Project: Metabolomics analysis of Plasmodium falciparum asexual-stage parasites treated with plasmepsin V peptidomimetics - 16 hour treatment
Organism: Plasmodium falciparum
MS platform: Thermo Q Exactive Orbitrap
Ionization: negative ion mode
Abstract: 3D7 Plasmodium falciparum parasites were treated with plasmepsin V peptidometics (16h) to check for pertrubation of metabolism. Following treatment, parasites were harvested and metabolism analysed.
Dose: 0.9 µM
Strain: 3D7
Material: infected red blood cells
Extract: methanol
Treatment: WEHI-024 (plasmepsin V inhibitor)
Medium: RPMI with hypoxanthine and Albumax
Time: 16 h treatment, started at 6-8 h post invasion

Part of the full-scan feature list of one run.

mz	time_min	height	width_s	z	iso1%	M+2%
1056.652	31.32	7.4e4	11	-	-	-
504.859	31.32	5.6e4	5	-	-	-
820.782	31.32	4.7e4	11	-	-	-
992.689	31.39	5.1e4	17	-	-	-
719.097	31.40	5.3e4	16	-	-	-
772.746	31.45	5.9e4	15	-	-	-
390.379	31.45	4.8e4	10	-	-	-
96.988	31.47	1.2e5	47	-	-	-
727.782	31.52	6.0e4	14	-	-	-
1120.634	31.52	5.3e4	17	-	-	-
778.791	31.52	5.1e4	8	-	-	-
811.763	31.53	5.3e4	13	-	-	-
758.779	31.58	8.2e4	16	-	-	-
845.229	31.58	6.5e4	7	-	-	-
932.695	31.58	5.0e4	14	-	-	-
656.138	31.60	6.2e4	8	-	-	-
652.820	31.60	5.3e4	5	-	-	-
188.906	31.62	7.4e4	6	-	-	-
100.972	31.62	6.2e4	5	-	-	-
100.997	31.62	6.1e4	5	-	-	-
188.969	31.62	6.0e4	4	-	-	-
228.969	31.62	4.6e4	7	-	-	-
714.819	31.63	4.8e4	15	-	-	-
710.120	31.66	5.0e4	7	-	-	-
800.773	31.68	5.9e4	17	-	-	-
100.998	31.71	5.9e4	7	-	-	-
236.106	31.71	5.6e4	7	-	-	-
188.972	31.71	5.1e4	5	-	-	-
838.395	31.71	5.0e4	10	-	-	-
730.786	31.73	5.1e4	16	-	-	-
100.974	31.74	7.4e4	5	-	-	-
100.997	31.74	6.7e4	9	-	-	-
719.097	31.74	5.0e4	5	-	-	-
105.936	31.78	4.9e4	13	-	-	-
312.011	31.78	4.9e4	17	-	-	-
789.787	31.79	5.6e4	7	-	-	-
762.486	31.79	5.0e4	11	-	-	-
188.922	31.79	4.6e4	7	-	-	-
227.167	31.81	5.0e4	9	-	-	-
682.126	31.84	5.6e4	9	-	-	-
235.170	31.86	6.2e4	12	-	-	-
683.772	31.86	5.9e4	6	-	-	-
790.077	31.91	4.8e4	12	-	-	-
